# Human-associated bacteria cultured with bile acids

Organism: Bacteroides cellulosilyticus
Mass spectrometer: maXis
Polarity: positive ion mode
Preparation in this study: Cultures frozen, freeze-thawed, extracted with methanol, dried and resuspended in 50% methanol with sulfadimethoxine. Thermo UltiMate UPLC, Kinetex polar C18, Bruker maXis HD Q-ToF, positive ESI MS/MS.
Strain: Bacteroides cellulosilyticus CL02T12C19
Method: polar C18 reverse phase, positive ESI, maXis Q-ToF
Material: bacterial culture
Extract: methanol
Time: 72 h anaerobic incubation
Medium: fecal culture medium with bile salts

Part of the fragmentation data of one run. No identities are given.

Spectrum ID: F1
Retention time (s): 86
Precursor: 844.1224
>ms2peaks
#1 x = 120.0814; y = 828
#2 x = 121.0869; y = 67
#3 x = 145.0177; y = 73
#4 x = 171.0836; y = 81
#5 x = 190.0499; y = 78
#6 x = 198.1333; y = 85
#7 x = 206.0775; y = 75
#8 x = 223.1094; y = 805
#9 x = 226.1238; y = 90
#10 x = 229.1541; y = 999
#11 x = 231.7621; y = 60
#12 x = 234.1156; y = 60
#13 x = 256.0946; y = 81
#14 x = 272.1749; y = 99
#15 x = 305.0104; y = 78
#16 x = 308.0068; y = 68
#17 x = 339.1253; y = 67
#18 x = 426.1891; y = 68
#19 x = 433.7425; y = 93
#20 x = 435.0084; y = 86
#21 x = 455.0822; y = 80
#22 x = 459.2538; y = 73
#23 x = 471.0721; y = 78
#24 x = 490.0679; y = 65
#25 x = 507.1904; y = 67
#26 x = 510.0864; y = 102
#27 x = 519.0875; y = 67
#28 x = 526.3765; y = 75
#29 x = 555.4681; y = 78
#30 x = 622.0296; y = 950
#31 x = 623.0329; y = 190
#32 x = 624.0184; y = 67
#33 x = 646.2791; y = 65
#34 x = 660.4503; y = 101
#35 x = 678.9656; y = 72
#36 x = 707.0049; y = 78
$$$$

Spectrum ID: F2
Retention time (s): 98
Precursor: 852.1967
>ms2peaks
#1 x = 86.0974; y = 499
#2 x = 189.0865; y = 49
#3 x = 229.0509; y = 69
#4 x = 229.1567; y = 999
#5 x = 230.1576; y = 171
#6 x = 231.1703; y = 977
#7 x = 232.1760; y = 141
#8 x = 237.1286; y = 56
#9 x = 248.1603; y = 49
#10 x = 480.4846; y = 44
#11 x = 507.4833; y = 48
#12 x = 510.9884; y = 43
#13 x = 515.2624; y = 55
#14 x = 542.7716; y = 65
#15 x = 575.1594; y = 45
#16 x = 622.0270; y = 295
#17 x = 623.0209; y = 56
#18 x = 626.5243; y = 58
#19 x = 644.0205; y = 89
#20 x = 649.0473; y = 44
#21 x = 659.2542; y = 42
#22 x = 684.1415; y = 52
#23 x = 715.2927; y = 44
#24 x = 738.1970; y = 47
$$$$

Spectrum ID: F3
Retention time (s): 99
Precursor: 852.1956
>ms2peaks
#1 x = 86.0975; y = 330
#2 x = 185.1684; y = 54
#3 x = 229.0519; y = 74
#4 x = 229.1554; y = 999
#5 x = 230.1512; y = 71
#6 x = 231.1710; y = 831
#7 x = 232.1748; y = 118
#8 x = 622.0280; y = 190
#9 x = 623.0324; y = 40
$$$$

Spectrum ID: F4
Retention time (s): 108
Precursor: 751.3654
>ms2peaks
#1 x = 129.0559; y = 77
#2 x = 142.0503; y = 69
#3 x = 159.0490; y = 82
#4 x = 226.1134; y = 123
#5 x = 237.1278; y = 66
#6 x = 244.1611; y = 99
#7 x = 279.1332; y = 140
#8 x = 284.1116; y = 80
#9 x = 301.1841; y = 151
#10 x = 322.1163; y = 72
#11 x = 380.1577; y = 72
#12 x = 404.1116; y = 83
#13 x = 416.1207; y = 71
#14 x = 424.2096; y = 79
#15 x = 435.1804; y = 66
#16 x = 437.7219; y = 96
#17 x = 441.1461; y = 68
#18 x = 451.1931; y = 214
#19 x = 464.1978; y = 82
#20 x = 470.1465; y = 65
#21 x = 479.2199; y = 93
#22 x = 490.2358; y = 68
#23 x = 496.0035; y = 65
#24 x = 503.2884; y = 68
#25 x = 504.7291; y = 98
#26 x = 514.8042; y = 88
#27 x = 526.2991; y = 93
#28 x = 540.3284; y = 65
#29 x = 577.6726; y = 91
#30 x = 578.2623; y = 68
#31 x = 585.0742; y = 83
#32 x = 596.0798; y = 72
#33 x = 636.3395; y = 79
#34 x = 658.8310; y = 68
#35 x = 682.7373; y = 79
#36 x = 751.3748; y = 999
$$$$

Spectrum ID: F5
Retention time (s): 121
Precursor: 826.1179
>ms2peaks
#1 x = 146.0596; y = 75
#2 x = 188.0717; y = 515
#3 x = 205.0974; y = 92
#4 x = 229.0623; y = 41
#5 x = 264.1491; y = 46
#6 x = 338.1564; y = 48
#7 x = 539.9938; y = 50
#8 x = 622.0277; y = 999
#9 x = 623.0359; y = 235
$$$$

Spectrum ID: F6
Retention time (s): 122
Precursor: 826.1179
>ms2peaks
#1 x = 188.0706; y = 366
#2 x = 189.0717; y = 72
#3 x = 205.0979; y = 142
#4 x = 622.0294; y = 999
#5 x = 623.0297; y = 141
#6 x = 624.0359; y = 55
$$$$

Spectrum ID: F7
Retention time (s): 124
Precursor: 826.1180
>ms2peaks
#1 x = 188.0704; y = 358
#2 x = 189.0740; y = 56
#3 x = 205.0983; y = 131
#4 x = 622.0284; y = 999
#5 x = 623.0349; y = 134
$$$$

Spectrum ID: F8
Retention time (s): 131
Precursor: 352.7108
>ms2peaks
#1 x = 84.0435; y = 109
#2 x = 86.0951; y = 102
#3 x = 104.0514; y = 140
#4 x = 110.0716; y = 460
#5 x = 116.0720; y = 999
#6 x = 120.0757; y = 87
#7 x = 128.0541; y = 73
#8 x = 129.1027; y = 92
#9 x = 152.1414; y = 111
#10 x = 176.1145; y = 84
#11 x = 183.1453; y = 165
#12 x = 186.0849; y = 89
#13 x = 195.1156; y = 71
#14 x = 204.0789; y = 76
#15 x = 205.1194; y = 76
#16 x = 211.1432; y = 185
#17 x = 212.1377; y = 79
#18 x = 213.0859; y = 94
#19 x = 220.0664; y = 98
#20 x = 224.0829; y = 162
#21 x = 231.1267; y = 380
#22 x = 231.9761; y = 65
#23 x = 232.1304; y = 192
#24 x = 237.1338; y = 92
#25 x = 251.1528; y = 162
#26 x = 254.1631; y = 111
#27 x = 257.1499; y = 65
#28 x = 266.1177; y = 81
#29 x = 267.0953; y = 65
#30 x = 308.6956; y = 98
#31 x = 310.2076; y = 81
#32 x = 319.2245; y = 95
#33 x = 335.2126; y = 73
#34 x = 339.2383; y = 69
#35 x = 340.2433; y = 68
#36 x = 345.2014; y = 92
$$$$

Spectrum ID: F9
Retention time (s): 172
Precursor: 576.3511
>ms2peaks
#1 x = 86.0959; y = 411
#2 x = 116.0726; y = 298
#3 x = 150.0747; y = 129
#4 x = 155.0835; y = 185
#5 x = 183.1508; y = 339
#6 x = 185.1650; y = 580
#7 x = 187.1109; y = 224
#8 x = 213.1658; y = 450
#9 x = 229.1577; y = 999
#10 x = 230.1626; y = 275
#11 x = 254.9977; y = 105
#12 x = 285.1261; y = 138
#13 x = 293.0692; y = 99
#14 x = 294.6756; y = 107
#15 x = 302.1495; y = 130
#16 x = 303.0757; y = 101
#17 x = 363.2390; y = 117
#18 x = 364.1076; y = 107
#19 x = 376.2126; y = 175
#20 x = 389.2253; y = 129
#21 x = 397.9992; y = 119
#22 x = 399.2519; y = 144
#23 x = 414.9919; y = 144
#24 x = 419.0326; y = 107
#25 x = 419.1823; y = 107
#26 x = 441.7797; y = 177
#27 x = 448.2229; y = 195
#28 x = 449.6701; y = 105
#29 x = 467.2377; y = 109
#30 x = 470.2308; y = 109
#31 x = 470.2707; y = 103
#32 x = 491.2125; y = 109
#33 x = 494.2387; y = 123
#34 x = 527.3226; y = 117
#35 x = 530.1751; y = 169
#36 x = 553.7371; y = 105
$$$$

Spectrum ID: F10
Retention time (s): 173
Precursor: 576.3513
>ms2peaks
#1 x = 86.0979; y = 247
#2 x = 111.0768; y = 57
#3 x = 116.0702; y = 414
#4 x = 148.0408; y = 58
#5 x = 155.0832; y = 81
#6 x = 166.0605; y = 55
#7 x = 183.1468; y = 75
#8 x = 185.1655; y = 644
#9 x = 186.1666; y = 145
#10 x = 187.1087; y = 164
#11 x = 198.1409; y = 55
#12 x = 213.1603; y = 166
#13 x = 227.1779; y = 55
#14 x = 229.1549; y = 999
#15 x = 230.1608; y = 113
#16 x = 251.1507; y = 122
#17 x = 292.1379; y = 69
#18 x = 302.1495; y = 89
#19 x = 358.0978; y = 81
#20 x = 364.2427; y = 71
#21 x = 365.1937; y = 91
#22 x = 385.2010; y = 67
#23 x = 386.9521; y = 54
#24 x = 399.7560; y = 58
#25 x = 442.7639; y = 71
#26 x = 450.2190; y = 68
#27 x = 450.2761; y = 58
#28 x = 458.1935; y = 73
#29 x = 462.2773; y = 74
#30 x = 470.2712; y = 73
#31 x = 470.7645; y = 67
#32 x = 471.7986; y = 54
#33 x = 495.2364; y = 57
#34 x = 501.1532; y = 81
#35 x = 510.8068; y = 55
#36 x = 554.2417; y = 55
$$$$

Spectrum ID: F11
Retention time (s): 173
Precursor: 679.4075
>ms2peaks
#1 x = 116.0701; y = 174
#2 x = 183.1492; y = 42
#3 x = 197.1252; y = 43
#4 x = 210.1133; y = 42
#5 x = 213.1246; y = 999
#6 x = 214.1258; y = 107
#7 x = 308.2017; y = 46
#8 x = 312.1908; y = 61
#9 x = 399.1720; y = 44
#10 x = 499.2360; y = 40
#11 x = 519.3064; y = 47
#12 x = 574.3366; y = 47
#13 x = 588.8755; y = 42
#14 x = 622.0268; y = 48
$$$$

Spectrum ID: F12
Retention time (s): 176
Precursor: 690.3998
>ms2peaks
#1 x = 86.0971; y = 152
#2 x = 112.0760; y = 84
#3 x = 116.0722; y = 175
#4 x = 120.0831; y = 107
#5 x = 155.1536; y = 79
#6 x = 196.0834; y = 103
#7 x = 198.1152; y = 91
#8 x = 201.1233; y = 268
#9 x = 211.1437; y = 81
#10 x = 213.1262; y = 999
#11 x = 214.1280; y = 117
#12 x = 229.1580; y = 77
#13 x = 230.9553; y = 77
#14 x = 234.0415; y = 84
#15 x = 275.1059; y = 86
#16 x = 281.1089; y = 95
#17 x = 287.1476; y = 112
#18 x = 332.1658; y = 93
#19 x = 384.1335; y = 84
#20 x = 386.6882; y = 93
#21 x = 428.7304; y = 98
#22 x = 441.0839; y = 89
#23 x = 468.6575; y = 86
#24 x = 489.5599; y = 88
#25 x = 507.5433; y = 96
#26 x = 519.2805; y = 86
#27 x = 534.8052; y = 86
#28 x = 538.1688; y = 86
#29 x = 545.2424; y = 88
#30 x = 549.4415; y = 100
#31 x = 625.3861; y = 88
#32 x = 633.8585; y = 152
#33 x = 634.3513; y = 179
#34 x = 683.0085; y = 110
#35 x = 686.8780; y = 81
#36 x = 687.3792; y = 98
$$$$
